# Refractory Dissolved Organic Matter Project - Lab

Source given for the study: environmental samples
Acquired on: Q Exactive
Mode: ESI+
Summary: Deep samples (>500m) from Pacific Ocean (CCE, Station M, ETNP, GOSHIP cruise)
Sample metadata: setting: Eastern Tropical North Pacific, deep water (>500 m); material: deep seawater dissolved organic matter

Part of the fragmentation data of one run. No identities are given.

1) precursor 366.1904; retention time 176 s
289.1177 25, 293.1131 29, 303.1310 17, 304.1173 17, 305.1488 17, 306.1332 18
307.0927 13, 307.1277 51, 317.1125 30, 321.1059 21, 321.1434 51, 322.1230 24
323.1594 17, 331.1259 28, 335.1225 85, 335.1593 24, 348.1783 14, 349.1011 28
349.1391 145, 349.1760 47, 350.1208 27, 366.1899 999

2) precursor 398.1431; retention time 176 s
274.1068 176, 288.1252 147, 292.1163 187, 302.1024 219, 306.0975 180, 306.1324 201
318.1347 159, 320.1130 467, 334.0938 170, 334.1300 484, 338.1250 464, 348.1062 426
352.1396 502, 362.1239 440, 362.1616 207, 363.1092 165, 366.1192 532, 370.1431 152
380.1306 999, 380.1768 533, 381.1197 148, 398.1467 982

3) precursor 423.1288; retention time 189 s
318.1012 108, 328.1194 104, 332.1162 110, 346.0948 155, 346.1259 195, 350.1262 137
360.1044 183, 360.1469 121, 361.1347 108, 364.1042 124, 364.1363 196, 374.1267 121
378.1554 229, 379.1495 113, 388.1401 171, 392.1331 332, 405.1688 179, 405.2104 105
406.1490 528, 406.1894 231, 407.1465 110, 423.1322 999

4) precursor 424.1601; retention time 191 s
304.1171 273, 319.1281 317, 347.1248 570, 351.1200 435, 361.1381 377, 364.1394 226
365.1342 641, 375.1194 518, 379.1496 803, 380.1354 238, 389.1332 370, 393.1255 785
393.1735 465, 406.1535 283, 407.1380 999, 407.1894 761

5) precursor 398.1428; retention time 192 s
274.1068 212, 278.1006 189, 292.1180 296, 302.1036 247, 306.0936 235, 320.1141 510
324.1089 224, 330.0989 177, 334.1286 490, 335.1123 207, 338.1243 439, 338.1597 193
344.1151 183, 348.1094 516, 352.1394 495, 362.1217 441, 362.1613 244, 366.1198 728
366.1558 289, 380.1290 999, 380.1746 605, 398.1431 497

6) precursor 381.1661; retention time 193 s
307.1320 208, 321.1424 349, 331.1310 242, 334.1310 242, 335.1275 253, 335.1627 260
349.1033 212, 349.1425 437, 362.1238 238, 362.1636 241, 363.1195 248, 363.1563 999
363.1935 274, 364.1409 229

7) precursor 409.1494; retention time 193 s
76.0422 131, 124.8406 111, 126.0300 112, 148.1757 124, 237.9241 143, 260.1256 190
280.2993 120, 303.1344 132, 314.2409 115, 331.1289 308, 335.1250 375, 345.1480 260
349.1066 141, 349.1396 471, 359.1248 272, 363.1579 403, 364.1389 192, 373.1401 250
377.1335 939, 377.1737 307, 391.1487 999, 391.1887 300

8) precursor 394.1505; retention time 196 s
317.1169 313, 335.1263 602, 335.1629 269, 345.1061 326, 349.1412 566, 359.1243 227
363.1180 764, 363.1574 532, 377.1337 999, 377.1721 887, 394.1514 611

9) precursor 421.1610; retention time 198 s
347.1233 262, 375.1541 494, 376.1421 284, 389.1353 651, 389.1734 332, 403.1503 999
403.1900 403

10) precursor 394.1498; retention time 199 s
304.1215 122, 307.1313 186, 317.1161 219, 317.1501 248, 318.9733 124, 321.1119 242
321.1476 150, 331.1317 227, 335.1262 416, 335.1620 235, 345.1469 224, 349.1421 518
349.1808 183, 350.1642 219, 351.1544 203, 351.1953 174, 359.1240 165, 359.1594 238
363.1234 592, 363.1580 541, 377.1331 844, 377.1749 999

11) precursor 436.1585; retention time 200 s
287.7464 286, 291.7448 288, 302.1046 288, 306.1010 303, 343.2681 273, 345.1478 295
377.1371 355, 391.1523 542, 391.1920 478, 393.1149 300, 405.1714 569, 419.1447 663
419.1855 999

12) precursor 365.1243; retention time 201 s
291.1320 243, 305.1157 332, 305.1451 329, 315.1335 169, 319.1275 336, 319.1641 176
320.1472 151, 321.1427 182, 333.1072 396, 333.1439 708, 337.1413 179, 346.1631 160
347.1224 558, 347.1595 999, 348.1442 199

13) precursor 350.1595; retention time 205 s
245.1140 125, 273.1189 159, 277.1179 215, 287.1255 147, 288.1236 93, 290.1355 97
291.0961 122, 291.1333 389, 301.1176 148, 305.1124 191, 305.1486 347, 306.1338 217
309.1424 91, 315.1273 131, 319.0927 189, 319.1292 753, 323.1597 99, 333.1053 245
333.1441 822, 333.1824 189, 334.1268 266, 350.1618 999

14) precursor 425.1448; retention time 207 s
162.0922 45, 212.8764 52, 240.0059 47, 346.1311 54, 347.1234 49, 347.1624 70
350.1610 53, 351.1570 144, 363.1427 49, 365.1364 98, 365.1716 65, 375.1213 114
379.1538 76, 380.1352 84, 392.1368 109, 393.1314 107, 393.1693 113, 406.1078 53
406.2265 51, 407.1425 176, 407.1865 220, 425.1409 999

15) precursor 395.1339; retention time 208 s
335.1254 535, 335.1627 373, 349.1400 580, 349.1793 429, 363.1202 999, 363.1585 855
377.1328 879, 377.1756 971

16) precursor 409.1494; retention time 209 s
53.9704 27, 123.0895 27, 171.8280 27, 200.9418 28, 209.8254 28, 224.7969 29
261.1277 29, 287.0892 39, 331.1283 46, 335.1259 64, 345.1458 46, 347.1625 27
349.1026 27, 349.1423 78, 362.2368 32, 363.1577 94, 377.1337 116, 377.1765 57
391.1045 34, 391.1516 177, 391.1899 92, 409.1527 999

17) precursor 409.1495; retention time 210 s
50.9916 210, 50.9938 176, 51.8962 173, 53.0377 236, 80.9884 183, 106.8844 200
288.2071 197, 335.1227 319, 345.1422 318, 349.1412 575, 359.1281 364, 363.1575 239
373.1404 395, 377.1354 968, 377.1734 588, 391.1466 999, 391.1898 757, 406.0614 221

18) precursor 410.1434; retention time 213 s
53.0650 226, 79.8769 224, 182.8412 226, 288.3507 224, 319.1324 335, 333.1111 316
333.1460 355, 337.1413 452, 351.1209 335, 351.1572 724, 361.1432 248, 365.1380 428
365.1728 433, 375.1584 341, 378.1564 377, 379.1522 927, 379.1881 288, 392.1382 638
392.2101 422, 393.1279 615, 393.1680 999, 393.2088 564

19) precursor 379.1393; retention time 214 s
105.8785 240, 138.1273 277, 179.0487 240, 215.7841 237, 221.0611 245, 261.2831 252
301.1189 353, 318.1358 243, 319.1297 480, 319.1650 291, 326.8615 257, 326.9958 244
332.1500 289, 333.1431 558, 347.1248 680, 347.1612 491, 354.1029 405, 360.1417 270
360.1788 456, 360.2183 259, 361.1422 999, 361.1778 778

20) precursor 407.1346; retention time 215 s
375.1584 95, 389.1733 129, 407.1395 999

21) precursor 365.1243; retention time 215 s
291.1349 255, 305.1185 364, 305.1508 329, 319.1309 193, 319.1675 228, 320.1497 163
321.1831 176, 333.1099 347, 333.1472 773, 346.1686 185, 347.1252 475, 347.1630 999
348.1487 198

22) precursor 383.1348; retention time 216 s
262.1072 121, 276.1223 125, 304.1188 157, 305.1149 130, 309.1485 119, 318.1343 174
319.1306 171, 322.1295 268, 323.1267 242, 323.1638 150, 333.1106 142, 336.1411 206
337.1405 178, 338.1240 127, 346.1300 120, 351.1218 342, 351.1547 274, 364.1413 386
364.1781 180, 365.1364 333, 365.1777 349, 383.1320 999

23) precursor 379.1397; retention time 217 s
118.1106 189, 141.0707 187, 186.9143 189, 204.9670 187, 248.1587 202, 301.1166 297
305.1134 373, 319.1283 729, 319.1677 321, 329.1129 396, 333.1429 605, 333.1817 231
334.1591 399, 335.1621 248, 347.1234 944, 347.1615 794, 351.1557 295, 360.1444 399
360.2166 257, 361.1456 999, 361.1740 992, 375.1596 205

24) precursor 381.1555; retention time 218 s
94.1230 187, 196.0248 186, 248.1280 182, 307.1289 287, 320.1112 431, 321.1074 245
321.1451 449, 331.1281 319, 334.1286 264, 335.1238 218, 335.1618 238, 336.1428 223
345.1414 205, 348.1055 194, 349.1049 187, 349.1399 877, 349.1761 261, 362.1619 323
362.1984 180, 363.1108 324, 363.1559 999, 363.1944 262

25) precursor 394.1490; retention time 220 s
335.1246 676, 363.1196 561, 363.1577 944, 377.1290 743, 377.1742 999

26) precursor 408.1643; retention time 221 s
69.9661 232, 80.0837 247, 91.9519 210, 101.0278 219, 115.9729 236, 243.0733 227
278.9750 220, 283.1476 229, 331.1288 440, 331.3458 216, 335.1267 353, 349.1395 428
359.1240 387, 363.1558 583, 373.1382 238, 377.1328 901, 377.1728 578, 378.6562 218
388.2153 253, 391.1481 999, 391.1888 683, 408.1671 393

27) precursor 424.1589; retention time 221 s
57.9592 161, 74.9150 171, 88.0648 158, 112.9930 157, 246.0392 157, 248.1283 188
250.1055 181, 269.8445 158, 297.1305 263, 320.1541 155, 327.9402 159, 351.1567 999
360.1462 233, 364.1721 280, 365.1328 325, 365.1703 297, 365.8870 161, 393.1274 358
393.1707 346, 407.1448 370, 407.1837 562, 409.2654 172

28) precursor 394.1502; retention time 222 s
317.1086 343, 321.1076 322, 335.1262 658, 345.1435 328, 349.1422 416, 349.1771 316
363.1174 603, 363.1531 693, 377.1314 661, 377.1709 999

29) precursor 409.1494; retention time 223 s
62.0568 28, 66.9921 32, 111.8439 28, 232.1636 27, 247.1098 32, 331.1274 47
335.1222 29, 335.2782 31, 345.1055 28, 349.1400 71, 349.1735 41, 349.2126 28
359.1209 35, 363.1573 47, 364.1425 30, 365.1227 55, 377.1351 76, 377.1719 42
391.1493 122, 391.1934 117, 396.0317 31, 409.1531 999

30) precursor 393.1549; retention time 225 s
301.1162 170, 305.1487 152, 315.1335 215, 316.1184 148, 319.1273 283, 329.1478 168
331.1655 140, 333.1083 225, 333.1451 573, 343.1278 234, 347.1245 232, 347.1606 323
348.1482 145, 351.1583 148, 361.1040 273, 361.1408 708, 361.1771 334, 365.1339 136
375.1143 133, 375.1540 999, 375.1939 504, 376.1405 156

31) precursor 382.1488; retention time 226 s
276.1256 81, 290.1045 70, 290.1413 73, 304.1201 174, 304.1555 71, 308.1149 72
318.1363 136, 321.1465 97, 322.1276 187, 332.1147 153, 336.1463 244, 346.1306 130
346.1674 102, 349.1370 172, 350.1197 213, 350.1601 83, 363.1579 164, 363.1972 90
364.1012 68, 364.1350 293, 364.1832 232, 382.1467 999

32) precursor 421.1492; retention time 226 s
70.9271 25, 78.9703 23, 116.9690 24, 177.0390 25, 190.1467 24, 198.9128 33
243.2768 23, 245.8318 24, 248.8330 25, 269.2486 23, 347.1239 43, 350.7865 36
361.1375 55, 375.1505 42, 375.1887 33, 389.1333 74, 389.1727 39, 403.0996 30
403.1492 80, 403.1859 54, 406.2957 24, 421.1521 999

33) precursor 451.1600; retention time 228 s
125.0651 36, 143.0734 29, 178.0847 30, 185.0235 42, 188.0020 35, 199.0598 33
220.0950 33, 263.1662 27, 267.7564 31, 302.2127 28, 308.0877 29, 327.2012 27
327.2922 27, 373.1395 43, 389.1614 34, 391.1475 52, 419.1458 133, 433.1119 52
433.1581 70, 433.1971 81, 451.1620 999

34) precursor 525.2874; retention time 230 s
139.0378 19, 205.0844 19, 221.0784 25, 271.0951 24, 343.1222 23, 361.0968 19
387.1123 22, 393.1250 24, 402.1567 20, 429.1244 27, 433.1202 22, 447.1417 36
461.1526 30, 465.1488 39, 475.1283 28, 475.1728 31, 489.1905 24, 493.1442 45
493.1841 40, 507.1612 50, 507.2146 38, 525.2905 999

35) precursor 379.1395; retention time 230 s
74.9348 240, 93.0699 236, 148.0077 409, 163.1774 249, 187.1626 290, 193.1762 315
194.8332 264, 301.7773 258, 305.1457 396, 315.0964 322, 319.1284 840, 319.1666 372
333.1006 266, 333.1422 426, 347.1232 750, 347.1611 685, 353.0560 264, 360.1811 318
361.1421 999, 361.1772 927

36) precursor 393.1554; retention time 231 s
333.1476 703, 347.1630 512, 361.1425 999, 375.1568 879, 375.1982 728

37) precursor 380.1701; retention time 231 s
321.1465 123, 335.1647 119, 349.1439 244, 363.1570 260, 363.1974 120, 380.1736 999

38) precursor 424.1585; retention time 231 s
56.9585 301, 56.9613 334, 59.0084 335, 76.9033 368, 81.9388 405, 121.9503 350
142.0842 405, 333.1478 452, 347.1257 444, 349.4017 423, 351.1569 684, 365.1411 723
379.1929 591, 393.1298 624, 407.1440 654, 407.1856 726, 424.1592 999

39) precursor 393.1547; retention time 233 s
304.1546 152, 315.1339 312, 319.1276 320, 319.1631 132, 333.1085 227, 333.1443 486
334.1296 164, 343.1274 218, 347.1222 167, 347.1597 423, 347.2000 129, 348.1443 259
349.1285 110, 349.2171 123, 357.1424 164, 361.1405 925, 361.1779 339, 365.1729 180
375.1130 112, 375.1552 999, 375.1949 490, 376.1410 143

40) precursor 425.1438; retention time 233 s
62.0884 451, 73.9424 411, 109.9339 370, 143.1713 366, 215.1329 454, 290.1501 437
340.3987 426, 347.1649 464, 359.1298 415, 364.1431 671, 393.1702 999, 401.3707 389

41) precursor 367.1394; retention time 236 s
196.0957 220, 243.0997 189, 261.1150 164, 270.0744 207, 275.1019 169, 289.1114 311
293.1154 397, 293.1518 291, 303.1273 281, 307.1298 663, 307.1659 168, 317.1132 283
321.1463 507, 322.1304 164, 331.1226 167, 334.1317 165, 335.1261 999, 335.1620 388
339.1631 235, 349.1403 863, 349.1783 516, 350.1279 191

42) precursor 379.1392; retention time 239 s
319.1317 649, 347.1262 879, 347.1623 567, 361.1394 800, 361.1799 999

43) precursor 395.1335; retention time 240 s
321.1452 337, 335.1235 450, 335.1599 339, 349.1389 442, 363.1165 426, 363.1558 999
377.1300 711, 377.1716 968

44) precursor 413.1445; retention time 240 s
243.1013 362, 279.1001 410, 293.1177 470, 317.1085 414, 321.1456 381, 325.1084 353
325.1457 359, 335.1267 565, 339.1229 542, 339.1573 515, 349.1426 590, 350.1276 432
353.1427 915, 363.1250 555, 367.1243 390, 367.1595 701, 381.1335 804, 381.1685 374
385.1318 436, 385.1711 492, 395.1500 999, 395.1867 438

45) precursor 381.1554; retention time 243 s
62.0543 136, 207.1036 136, 293.0809 159, 296.8683 166, 303.1352 325, 307.1325 415
317.1906 161, 319.1217 170, 321.1478 640, 322.1340 142, 331.1291 364, 335.1632 488
336.1467 251, 337.1309 321, 348.1107 229, 348.1479 325, 349.1426 999, 349.1805 417
362.1633 299, 363.1553 592, 363.1982 477, 364.1411 176

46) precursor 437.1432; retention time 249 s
106.0161 15, 206.9131 16, 272.7133 17, 308.7505 17, 331.1591 16, 345.1093 17
359.1607 30, 363.1198 18, 363.1573 28, 373.1342 17, 375.1397 29, 377.1345 42
393.1545 29, 405.1255 56, 405.1658 56, 410.4976 17, 419.1372 49, 419.1833 64
437.1401 999

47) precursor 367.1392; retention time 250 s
215.1059 75, 219.1008 74, 243.1014 87, 247.0951 65, 261.1085 84, 265.1198 129
275.1235 79, 289.1091 98, 293.1135 81, 293.1482 97, 303.1220 97, 307.1289 179
317.1105 88, 321.1403 150, 322.1272 73, 331.1189 78, 335.1236 314, 335.1601 222
349.1420 255, 349.1800 159, 350.1596 75, 367.1427 999

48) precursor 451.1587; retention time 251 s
72.0910 17, 72.8965 16, 85.8638 21, 88.9036 19, 94.0824 17, 113.0718 18
170.0900 18, 186.0378 19, 221.2776 20, 293.9870 20, 334.1286 19, 359.1241 18
389.1615 31, 419.1417 41, 433.1115 30, 433.1947 32, 451.1636 999

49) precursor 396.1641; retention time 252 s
231.0995 178, 245.1159 225, 255.0997 189, 259.0962 156, 273.1086 203, 291.1246 166
301.1038 222, 305.1127 207, 309.1086 173, 319.1270 310, 323.1248 322, 333.1410 181
337.1388 520, 347.1217 351, 351.1601 330, 361.1391 212, 365.1348 999, 365.1724 208
369.1326 211, 379.1530 631, 379.1886 189, 396.1682 350

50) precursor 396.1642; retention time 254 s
201.0909 100, 217.0856 97, 273.1122 96, 276.1246 148, 291.1255 125, 295.1311 113
303.1348 96, 304.1182 141, 305.1125 136, 309.1114 121, 319.1295 160, 322.1299 236
323.1244 219, 333.1422 102, 337.1404 279, 347.1231 205, 348.1076 156, 351.1647 206
365.1360 999, 365.1739 163, 379.1465 338, 379.1889 129

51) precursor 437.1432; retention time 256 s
67.9020 13, 119.1039 15, 140.1376 15, 142.0074 15, 152.8165 16, 168.9068 13
184.8419 14, 345.1397 17, 359.1181 22, 359.1596 24, 367.9448 16, 375.1414 36
377.1689 35, 391.1450 26, 393.1544 42, 405.1631 51, 419.1361 35, 419.1822 30
437.1374 999

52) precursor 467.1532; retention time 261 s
52.0821 29, 66.0851 23, 70.8935 26, 92.9665 25, 98.9229 26, 116.8722 25
132.9997 31, 142.0752 30, 161.9295 26, 273.0840 29, 377.0172 28, 422.1557 28
449.1463 53, 467.1473 999

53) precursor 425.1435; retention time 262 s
63.9200 827, 135.0987 815, 250.1437 999, 302.3019 921, 336.1492 993

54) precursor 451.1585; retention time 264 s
63.0482 13, 64.0179 14, 68.9304 13, 81.0094 16, 92.0645 14, 98.8819 15
102.8577 16, 127.1553 13, 174.9413 14, 235.2147 16, 299.9208 14, 305.8074 15
306.1423 15, 342.9872 15, 379.0345 17, 389.1598 28, 405.2009 21, 407.1307 17
407.1738 14, 419.1417 27, 433.1517 29, 451.1619 999

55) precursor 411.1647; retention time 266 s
182.0807 41, 195.1013 51, 205.1472 38, 243.1012 47, 290.1418 38, 315.1231 42
321.1522 42, 323.1321 72, 332.1510 71, 333.1463 92, 333.2654 43, 337.1455 105
351.1587 133, 360.1456 39, 361.1386 73, 362.1584 45, 365.1738 91, 366.1525 57
379.1072 40, 379.1534 172, 393.1742 152, 411.1679 999

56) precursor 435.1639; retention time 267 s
417.1567 999

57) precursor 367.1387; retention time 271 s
201.0904 345, 215.1066 275, 233.1141 295, 243.1006 404, 247.0940 396, 257.1177 306
261.1091 444, 271.0956 299, 275.0858 294, 275.1245 406, 289.1031 439, 293.1138 259
293.1487 438, 303.1247 414, 307.1270 454, 317.1064 257, 321.1343 514, 335.1245 999
335.1609 745, 349.1340 805, 349.1826 467, 350.1619 260

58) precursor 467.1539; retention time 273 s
70.9626 444, 80.9484 428, 157.0886 497, 254.1390 999, 255.1406 443, 319.2356 465
405.1528 766, 449.1880 812

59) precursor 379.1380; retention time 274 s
319.1280 38, 333.1402 41, 347.1268 66, 347.1575 61, 361.1322 51, 361.1780 67
379.1345 999

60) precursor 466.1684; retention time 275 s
72.0198 804, 76.9095 734, 84.9495 965, 130.8504 814, 179.0289 809, 267.1653 853
306.9211 863, 363.1825 901, 407.1823 999, 435.6529 866

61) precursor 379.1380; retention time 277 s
347.1239 53, 347.1630 69, 361.1291 60, 361.1779 71, 379.1344 999

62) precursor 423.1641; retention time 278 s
87.9292 18, 94.0729 18, 170.9229 19, 188.1674 17, 235.1011 17, 250.0621 18
254.8099 17, 321.8872 19, 345.1518 26, 354.9232 18, 361.1242 32, 363.1519 35
364.1395 18, 371.1756 19, 377.1697 32, 379.1351 53, 391.1016 30, 391.1490 44
400.1967 19, 405.1137 45, 405.1604 66, 423.1695 999

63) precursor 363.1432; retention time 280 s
215.1053 327, 229.1221 362, 239.1058 286, 243.1008 512, 257.0793 291, 257.1156 733
261.1082 294, 271.0940 401, 271.1304 479, 275.1293 324, 285.1098 655, 289.1458 287
299.1289 544, 299.1645 307, 303.1276 862, 317.1420 856, 327.1244 311, 327.1613 297
331.1284 900, 331.1654 372, 345.1385 999, 345.1773 458
